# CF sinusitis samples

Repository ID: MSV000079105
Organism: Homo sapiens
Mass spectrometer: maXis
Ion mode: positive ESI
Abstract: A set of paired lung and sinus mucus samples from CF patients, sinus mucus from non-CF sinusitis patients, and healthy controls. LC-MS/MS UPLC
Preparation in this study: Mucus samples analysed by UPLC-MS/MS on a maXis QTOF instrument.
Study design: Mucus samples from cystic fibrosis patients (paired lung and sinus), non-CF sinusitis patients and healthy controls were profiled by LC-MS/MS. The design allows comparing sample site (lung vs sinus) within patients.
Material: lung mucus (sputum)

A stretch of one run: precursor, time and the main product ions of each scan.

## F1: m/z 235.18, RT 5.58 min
105.07  78 | 146.92  62 | 147.91  63 | 155.01  67 | 165.90  100 | 176.10  77 | 181.92  60 | 200.95  97
215.43  63 | 230.94  67

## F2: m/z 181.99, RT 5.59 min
88.95  42 | 106.97  45 | 115.97  49 | 116.93  100 | 122.95  49 | 124.97  53 | 134.94  81 | 136.95  51
138.97  72 | 176.98  96

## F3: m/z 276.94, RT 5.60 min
105.07  38 | 134.95  100 | 140.99  46 | 165.97  39 | 166.94  35 | 170.96  66 | 204.45  44 | 234.95  34
252.92  35 | 262.43  38

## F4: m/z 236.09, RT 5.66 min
98.98  52 | 107.09  100 | 110.98  33 | 115.03  24 | 122.02  24 | 124.99  30 | 128.98  33 | 135.08  57
136.08  27 | 212.97  26

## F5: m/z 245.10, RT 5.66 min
98.98  29 | 107.09  76 | 110.97  55 | 112.99  17 | 119.09  35 | 135.08  100 | 140.99  21 | 155.01  19
156.04  19 | 181.07  20

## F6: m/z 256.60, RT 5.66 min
107.09  44 | 110.98  41 | 119.09  21 | 128.99  20 | 135.08  100 | 140.99  25 | 156.04  19 | 159.00  22
169.05  21 | 191.02  32

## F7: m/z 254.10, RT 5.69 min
119.09  61 | 135.94  54 | 194.91  90 | 209.05  64 | 216.93  78 | 221.93  53 | 230.93  76 | 230.96  92
240.44  100 | 251.44  52

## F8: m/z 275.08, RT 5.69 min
107.09  58 | 134.94  40 | 135.08  100 | 169.05  57 | 180.95  38 | 192.94  47 | 212.92  38 | 231.94  40
239.94  39 | 252.01  38

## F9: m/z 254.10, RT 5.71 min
135.08  64 | 176.90  60 | 180.96  58 | 194.92  59 | 195.91  63 | 230.93  86 | 231.93  58 | 234.94  79
235.94  59 | 239.94  100

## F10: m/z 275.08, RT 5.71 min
135.08  100 | 156.05  65 | 169.06  73 | 170.05  48 | 189.13  46 | 199.96  46 | 206.64  43 | 234.96  69
238.91  48 | 243.41  52

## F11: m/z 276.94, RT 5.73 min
63.67  62 | 98.98  95 | 121.02  61 | 134.95  69 | 152.95  91 | 155.93  69 | 180.95  60 | 195.92  65
209.87  56 | 267.91  100

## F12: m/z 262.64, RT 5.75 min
129.53  55 | 176.92  60 | 184.07  90 | 203.91  100 | 207.15  60 | 218.10  57 | 226.25  55 | 238.95  90
239.94  62 | 256.95  90

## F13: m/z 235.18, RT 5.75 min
158.93  51 | 182.94  100 | 194.92  49 | 198.93  49 | 200.93  64 | 200.94  49 | 204.97  56 | 209.96  52
230.94  52 | 234.94  64

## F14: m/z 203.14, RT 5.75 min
101.95  46 | 120.95  41 | 122.95  81 | 124.94  41 | 127.06  43 | 142.96  100 | 153.02  45 | 156.97  44
179.57  53 | 193.94  52

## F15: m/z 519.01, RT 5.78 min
184.07  100 | 374.07  63 | 396.49  61 | 425.48  71 | 433.48  62 | 437.20  74 | 460.50  70 | 462.82  67
498.49  58 | 498.58  91

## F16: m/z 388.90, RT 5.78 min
245.87  37 | 280.39  34 | 291.92  43 | 308.91  37 | 312.92  100 | 314.21  46 | 323.40  41 | 329.89  42
334.86  51 | 350.88  35

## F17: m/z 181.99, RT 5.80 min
107.09  52 | 116.93  91 | 120.95  48 | 133.98  100 | 134.95  57 | 152.96  51 | 156.96  61 | 157.49  48
158.97  68 | 176.98  76

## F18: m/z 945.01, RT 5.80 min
104.05  58 | 187.07  58 | 677.85  82 | 703.70  45 | 716.71  42 | 744.73  60 | 801.65  51 | 841.82  79
871.47  69 | 945.00  100

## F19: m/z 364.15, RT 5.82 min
136.92  100 | 154.93  37 | 172.94  36 | 190.96  33 | 192.88  26 | 263.88  26 | 297.90  45 | 302.89  49
306.89  24 | 338.88  28

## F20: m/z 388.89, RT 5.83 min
136.92  100 | 140.91  7 | 149.02  8 | 154.93  29 | 172.94  20 | 225.16  8 | 323.13  10 | 332.87  8
341.14  10 | 344.17  7

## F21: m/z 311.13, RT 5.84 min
142.94  100 | 158.93  43 | 233.85  51 | 241.91  46 | 260.91  44 | 270.43  54 | 271.92  66 | 272.90  44
290.90  44 | 308.90  44

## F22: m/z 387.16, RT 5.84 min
136.92  100 | 154.93  60 | 172.94  41 | 190.95  10 | 243.17  10 | 261.17  8 | 303.82  5 | 323.12  11
324.13  5 | 341.13  10

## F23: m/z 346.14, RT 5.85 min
110.98  31 | 136.92  68 | 154.93  100 | 172.94  53 | 190.95  42 | 223.06  29 | 276.37  31 | 302.90  30
309.41  29 | 319.10  33

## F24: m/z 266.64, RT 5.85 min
135.08  71 | 137.00  54 | 145.49  51 | 156.04  100 | 169.55  51 | 174.87  53 | 209.06  55 | 222.92  58
230.93  58 | 248.96  59

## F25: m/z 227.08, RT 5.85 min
97.99  49 | 98.98  53 | 101.95  63 | 109.10  64 | 111.11  52 | 144.00  84 | 160.93  52 | 174.46  61
191.94  100 | 200.94  63

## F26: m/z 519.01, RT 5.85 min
184.07  100 | 390.83  43 | 418.85  42 | 433.82  44 | 447.05  41 | 451.50  65 | 457.24  69 | 480.50  40
498.97  46 | 517.31  50

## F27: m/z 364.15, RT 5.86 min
116.00  16 | 136.92  100 | 154.93  20 | 172.94  22 | 247.87  16 | 259.91  19 | 261.17  17 | 274.91  19
313.38  18 | 320.90  16

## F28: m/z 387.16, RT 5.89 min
136.92  86 | 154.93  100 | 159.95  18 | 172.94  28 | 190.96  29 | 213.44  21 | 312.92  19 | 320.92  19
323.13  21 | 327.89  19

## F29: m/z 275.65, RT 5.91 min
99.99  72 | 134.94  52 | 152.96  60 | 157.54  100 | 166.55  53 | 194.92  65 | 224.91  52 | 227.91  60
228.97  57 | 252.93  88

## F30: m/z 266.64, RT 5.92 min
112.99  58 | 136.99  73 | 138.53  74 | 157.54  62 | 169.05  86 | 184.08  100 | 192.95  60 | 203.02  48
231.00  45 | 231.92  45

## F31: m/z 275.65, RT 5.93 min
104.11  79 | 152.95  74 | 194.91  54 | 221.93  52 | 234.95  69 | 236.95  66 | 239.94  75 | 250.94  82
259.97  100 | 260.96  51

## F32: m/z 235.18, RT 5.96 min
114.03  54 | 156.92  59 | 165.92  56 | 167.09  56 | 173.95  57 | 182.94  57 | 186.92  61 | 189.92  57
191.94  55 | 198.92  100

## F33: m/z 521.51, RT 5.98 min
133.93  31 | 184.07  34 | 337.28  100 | 338.29  30 | 388.87  30 | 445.26  38 | 458.37  38 | 480.47  32
486.04  33 | 498.49  54

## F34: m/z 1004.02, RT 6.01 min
266.18  48 | 736.72  50 | 795.44  36 | 801.70  29 | 845.63  45 | 855.75  34 | 892.00  27 | 943.98  100
944.04  65 | 946.00  30

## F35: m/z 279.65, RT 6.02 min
97.97  35 | 112.99  27 | 125.00  38 | 129.52  65 | 136.93  27 | 138.53  38 | 157.54  29 | 166.54  38
184.08  100 | 240.10  46

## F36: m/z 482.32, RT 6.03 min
104.11  43 | 184.07  100 | 212.91  24 | 296.90  25 | 310.88  25 | 344.32  26 | 379.86  30 | 381.50  28
386.16  32 | 418.18  27

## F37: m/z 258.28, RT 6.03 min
194.91  25 | 198.92  34 | 200.93  38 | 216.93  36 | 218.94  33 | 236.95  34 | 248.95  27 | 254.96  45
256.30  100 | 258.29  25

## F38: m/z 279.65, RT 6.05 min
57.26  48 | 111.87  54 | 114.00  48 | 138.53  100 | 157.54  86 | 191.40  54 | 205.92  51 | 231.94  49
240.04  54 | 274.90  51

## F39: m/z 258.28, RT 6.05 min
195.91  23 | 200.93  27 | 218.94  37 | 219.93  29 | 229.95  21 | 234.94  28 | 252.95  48 | 254.96  43
256.30  100 | 258.31  45

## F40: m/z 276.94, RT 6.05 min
134.94  100 | 136.93  50 | 154.94  60 | 162.94  53 | 194.91  52 | 202.93  50 | 229.95  51 | 236.41  50
236.95  67 | 243.92  50

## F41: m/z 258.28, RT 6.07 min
100.99  29 | 194.91  29 | 198.92  94 | 199.92  39 | 200.93  100 | 216.93  34 | 218.94  45 | 236.95  93
252.95  43 | 256.30  39

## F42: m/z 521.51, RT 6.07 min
184.08  100 | 314.96  32 | 382.88  29 | 392.15  27 | 415.10  29 | 438.84  41 | 442.66  28 | 451.49  31
500.87  29 | 521.25  36

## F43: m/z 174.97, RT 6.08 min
120.93  61 | 122.94  60 | 124.99  56 | 134.94  98 | 138.95  55 | 138.96  61 | 140.95  100 | 156.96  84
159.01  57 | 170.97  68

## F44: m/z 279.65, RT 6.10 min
104.11  31 | 112.99  32 | 120.52  33 | 129.52  39 | 138.53  36 | 157.54  51 | 158.55  28 | 166.54  73
184.08  100 | 192.96  28

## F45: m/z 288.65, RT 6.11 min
95.09  65 | 149.13  62 | 157.54  95 | 177.03  100 | 194.91  64 | 218.42  70 | 238.93  67 | 246.92  70
282.63  64 | 286.21  69

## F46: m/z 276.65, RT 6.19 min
134.95  100 | 167.05  67 | 184.90  65 | 188.97  66 | 209.00  65 | 210.94  66 | 234.96  84 | 235.95  73
237.93  67 | 261.18  74

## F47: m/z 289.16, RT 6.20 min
104.11  36 | 111.51  31 | 118.92  32 | 125.00  56 | 129.53  100 | 136.93  61 | 138.53  95 | 147.53  31
154.94  29 | 184.08  52

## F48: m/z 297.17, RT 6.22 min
140.92  100 | 147.51  50 | 166.54  41 | 192.96  39 | 195.91  42 | 214.91  89 | 225.43  39 | 232.93  45
266.95  63 | 295.20  52

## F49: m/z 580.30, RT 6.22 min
104.11  100 | 315.07  69 | 324.06  61 | 377.10  64 | 424.84  51 | 436.86  65 | 437.21  56 | 454.71  53
466.82  59 | 478.27  89

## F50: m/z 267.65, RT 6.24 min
111.51  50 | 138.54  100 | 147.53  60 | 157.54  57 | 184.08  59 | 199.45  49 | 200.95  54 | 211.93  57
244.93  50 | 254.43  46

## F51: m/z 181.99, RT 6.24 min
88.95  55 | 96.09  54 | 97.96  55 | 98.97  62 | 113.96  58 | 123.94  57 | 134.94  100 | 158.97  75
174.94  54 | 176.98  80

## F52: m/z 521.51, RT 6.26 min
195.11  56 | 339.29  75 | 424.48  53 | 433.48  53 | 451.51  51 | 452.84  51 | 459.81  54 | 492.85  52
507.49  64 | 518.32  100

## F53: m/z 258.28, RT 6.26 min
112.99  24 | 136.93  37 | 142.98  26 | 152.95  26 | 198.92  26 | 200.92  30 | 209.96  25 | 217.95  25
234.94  34 | 236.95  100

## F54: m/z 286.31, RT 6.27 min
120.52  100 | 125.00  60 | 138.53  65 | 148.54  84 | 191.89  63 | 198.91  86 | 212.91  68 | 234.94  65
237.10  62 | 267.92  59

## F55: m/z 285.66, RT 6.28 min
104.11  50 | 112.99  59 | 129.53  29 | 138.53  100 | 148.53  54 | 157.54  75 | 158.55  30 | 166.54  71
184.07  67 | 269.93  29

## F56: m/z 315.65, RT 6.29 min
104.11  30 | 112.99  45 | 129.52  54 | 148.53  33 | 157.54  100 | 158.04  51 | 166.54  72 | 267.65  38
276.65  43 | 313.21  37

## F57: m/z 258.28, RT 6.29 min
122.95  36 | 133.98  74 | 198.92  86 | 199.92  42 | 200.93  61 | 218.94  64 | 234.95  57 | 236.95  77
252.95  62 | 254.96  100

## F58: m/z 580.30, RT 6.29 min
104.11  100 | 240.10  21 | 385.62  19 | 437.20  25 | 449.20  22 | 467.21  20 | 475.22  26 | 478.27  44
534.29  52 | 580.29  39

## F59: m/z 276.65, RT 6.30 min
104.11  100 | 120.52  32 | 138.53  48 | 147.54  29 | 157.54  43 | 162.95  38 | 166.54  73 | 184.07  41
194.93  38 | 198.96  38

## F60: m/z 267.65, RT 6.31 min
112.99  45 | 118.92  28 | 129.52  29 | 136.93  23 | 138.53  100 | 147.54  21 | 157.54  45 | 162.95  32
184.07  81 | 192.96  25

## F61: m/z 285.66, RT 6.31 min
104.11  26 | 112.99  17 | 138.53  70 | 148.53  14 | 149.03  17 | 157.54  100 | 166.54  35 | 184.07  25
226.91  14 | 236.99  15

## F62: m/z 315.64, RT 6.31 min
104.11  32 | 148.53  33 | 157.54  100 | 166.54  71 | 184.07  49 | 193.53  39 | 210.97  48 | 232.93  32
256.00  32 | 267.65  47

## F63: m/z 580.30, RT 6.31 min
104.11  52 | 236.98  31 | 244.03  33 | 308.60  33 | 419.19  39 | 475.20  59 | 478.26  100 | 479.26  35
482.24  31 | 534.29  77

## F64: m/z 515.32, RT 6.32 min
81.26  6 | 104.11  42 | 372.86  6 | 459.25  100 | 460.25  9 | 485.76  6 | 486.29  11 | 491.13  7
515.23  6 | 515.30  10

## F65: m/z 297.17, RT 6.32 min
112.99  49 | 138.53  99 | 157.54  100 | 158.92  38 | 166.54  54 | 184.08  43 | 214.96  35 | 230.93  49
250.94  39 | 262.41  37

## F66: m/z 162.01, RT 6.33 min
97.96  61 | 97.99  56 | 100.96  54 | 116.94  83 | 124.98  72 | 133.98  58 | 134.09  77 | 135.10  93
142.98  59 | 146.08  100

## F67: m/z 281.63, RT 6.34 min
118.92  58 | 129.52  75 | 136.93  65 | 138.53  55 | 175.56  60 | 180.96  58 | 184.07  100 | 192.96  59
210.98  55 | 240.10  52

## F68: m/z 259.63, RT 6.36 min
118.92  49 | 154.94  59 | 175.11  38 | 198.92  37 | 200.93  85 | 216.93  82 | 218.94  58 | 234.94  60
236.95  100 | 254.96  45

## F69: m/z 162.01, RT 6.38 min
106.96  40 | 119.08  40 | 122.96  41 | 124.97  43 | 133.98  43 | 134.94  36 | 135.11  100 | 146.08  42
146.10  37 | 149.12  40

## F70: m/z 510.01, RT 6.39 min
135.01  39 | 184.08  100 | 249.94  30 | 402.02  27 | 415.06  30 | 420.01  31 | 443.96  31 | 455.88  28
456.50  38 | 488.81  27

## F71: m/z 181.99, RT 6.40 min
97.96  64 | 106.96  59 | 120.96  59 | 122.95  86 | 124.97  59 | 133.98  59 | 142.99  64 | 150.96  59
158.97  100 | 176.98  64

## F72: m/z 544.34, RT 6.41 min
146.98  79 | 312.47  59 | 321.47  60 | 335.36  69 | 339.28  66 | 348.48  96 | 377.99  70 | 380.49  63
485.27  100 | 544.35  66

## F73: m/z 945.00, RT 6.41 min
135.01  51 | 209.19  60 | 697.72  93 | 715.47  60 | 800.67  59 | 840.58  100 | 851.13  60 | 852.10  56
896.23  60 | 944.99  59

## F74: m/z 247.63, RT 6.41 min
135.12  53 | 136.94  48 | 166.94  50 | 173.93  50 | 194.42  45 | 200.95  100 | 202.01  50 | 203.14  58
204.42  53 | 239.94  55

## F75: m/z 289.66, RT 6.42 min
148.53  100 | 149.03  63 | 161.03  53 | 204.91  57 | 214.92  54 | 221.93  55 | 224.44  69 | 233.08  54
240.11  56 | 241.04  55

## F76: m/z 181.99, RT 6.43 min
97.99  53 | 101.95  53 | 122.95  80 | 124.95  60 | 126.97  67 | 140.96  85 | 150.95  56 | 168.97  53
170.96  56 | 176.98  100

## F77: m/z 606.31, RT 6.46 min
104.11  100 | 120.08  26 | 254.99  28 | 295.39  27 | 444.29  36 | 445.21  36 | 493.24  46 | 501.22  31
504.29  43 | 560.31  31

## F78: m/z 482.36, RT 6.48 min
104.11  55 | 109.10  32 | 125.00  38 | 173.02  26 | 181.02  43 | 184.07  100 | 185.08  26 | 313.28  25
407.59  32 | 480.34  49

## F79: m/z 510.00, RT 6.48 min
104.12  55 | 261.13  44 | 288.93  44 | 339.29  73 | 340.30  49 | 384.90  44 | 397.82  65 | 507.27  76
508.27  100 | 510.36  74

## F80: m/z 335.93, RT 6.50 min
116.93  50 | 136.94  54 | 256.89  59 | 258.88  90 | 260.88  48 | 276.89  62 | 292.90  58 | 294.90  61
308.91  53 | 312.91  100

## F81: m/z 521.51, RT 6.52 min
104.11  33 | 184.08  100 | 368.47  27 | 386.47  25 | 395.49  39 | 441.98  24 | 452.87  24 | 495.82  26
498.50  40 | 504.34  30

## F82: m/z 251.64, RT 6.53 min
147.08  54 | 154.94  52 | 167.46  53 | 168.93  53 | 194.92  62 | 200.95  100 | 221.93  60 | 230.93  53
234.94  52 | 239.93  66

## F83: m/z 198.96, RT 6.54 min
122.95  32 | 134.94  23 | 138.95  33 | 140.96  79 | 156.96  85 | 157.96  20 | 158.97  100 | 174.98  57
176.98  86 | 194.99  27

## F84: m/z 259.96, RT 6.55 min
180.24  41 | 181.99  44 | 193.95  42 | 198.92  49 | 200.08  45 | 200.93  81 | 218.94  100 | 234.94  82
236.95  86 | 237.95  42

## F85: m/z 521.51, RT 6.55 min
184.08  100 | 339.30  46 | 395.48  44 | 395.99  44 | 404.46  48 | 437.72  51 | 456.83  58 | 500.82  52
508.01  50 | 521.34  46

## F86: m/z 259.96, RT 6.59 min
98.00  35 | 106.97  35 | 110.07  38 | 200.93  93 | 212.92  36 | 216.93  56 | 218.94  100 | 234.95  45
236.95  86 | 248.81  36

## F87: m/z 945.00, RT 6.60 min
540.91  34 | 753.00  35 | 811.64  35 | 812.66  36 | 846.58  48 | 855.67  45 | 857.17  41 | 859.11  50
942.12  35 | 944.99  100

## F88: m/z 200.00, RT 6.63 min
101.95  21 | 122.95  41 | 134.94  27 | 138.95  23 | 140.96  62 | 150.96  32 | 156.96  33 | 158.97  100
174.97  22 | 176.98  66

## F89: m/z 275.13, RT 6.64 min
127.07  55 | 134.94  100 | 186.95  73 | 198.93  76 | 205.96  64 | 207.96  55 | 230.95  100 | 252.95  59
262.41  59 | 263.93  60

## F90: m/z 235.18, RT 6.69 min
107.07  83 | 145.91  100 | 162.06  70 | 164.93  80 | 175.96  76 | 177.06  71 | 186.93  71 | 199.03  70
200.95  71 | 201.94  80

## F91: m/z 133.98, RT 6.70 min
53.30  4 | 106.07  28 | 116.93  58 | 120.94  28 | 121.09  100 | 124.97  38 | 133.98  40 | 134.09  33

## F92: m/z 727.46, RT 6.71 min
184.07  15 | 399.86  21 | 543.17  18 | 558.78  27 | 565.45  17 | 606.72  20 | 660.74  16 | 695.43  15
725.03  15 | 727.46  100

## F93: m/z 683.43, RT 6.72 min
107.97  12 | 211.10  11 | 220.93  14 | 224.06  19 | 274.18  10 | 436.86  10 | 558.92  13 | 560.78  16
620.73  15 | 683.44  100

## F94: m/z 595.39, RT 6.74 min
184.08  23 | 262.93  20 | 319.15  20 | 452.27  24 | 484.80  23 | 497.16  20 | 500.79  24 | 528.83  22
593.32  21 | 595.39  100

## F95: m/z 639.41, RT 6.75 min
210.12  23 | 331.26  25 | 410.87  23 | 426.84  22 | 492.26  20 | 503.78  25 | 504.83  21 | 515.12  23
639.28  21 | 639.41  100

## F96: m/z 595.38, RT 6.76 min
268.11  12 | 359.16  15 | 397.49  15 | 432.81  13 | 462.85  11 | 465.89  14 | 468.82  15 | 510.80  12
532.04  12 | 595.39  100

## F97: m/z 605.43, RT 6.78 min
252.01  8 | 262.96  7 | 301.14  7 | 302.04  10 | 311.20  9 | 337.21  7 | 439.17  7 | 466.82  7
503.01  8 | 605.43  100

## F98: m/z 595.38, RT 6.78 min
237.11  19 | 320.07  18 | 392.88  22 | 424.34  26 | 447.76  20 | 464.21  17 | 496.82  19 | 499.79  18
536.85  18 | 595.39  100

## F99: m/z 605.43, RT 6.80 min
133.08  21 | 175.12  26 | 197.08  24 | 237.00  25 | 365.91  29 | 482.79  24 | 513.23  29 | 561.12  21
605.43  100 | 605.61  22

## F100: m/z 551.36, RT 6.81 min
257.49  22 | 370.30  20 | 386.48  18 | 387.14  18 | 395.99  17 | 411.40  19 | 441.30  18 | 469.33  20
546.97  20 | 551.36  100
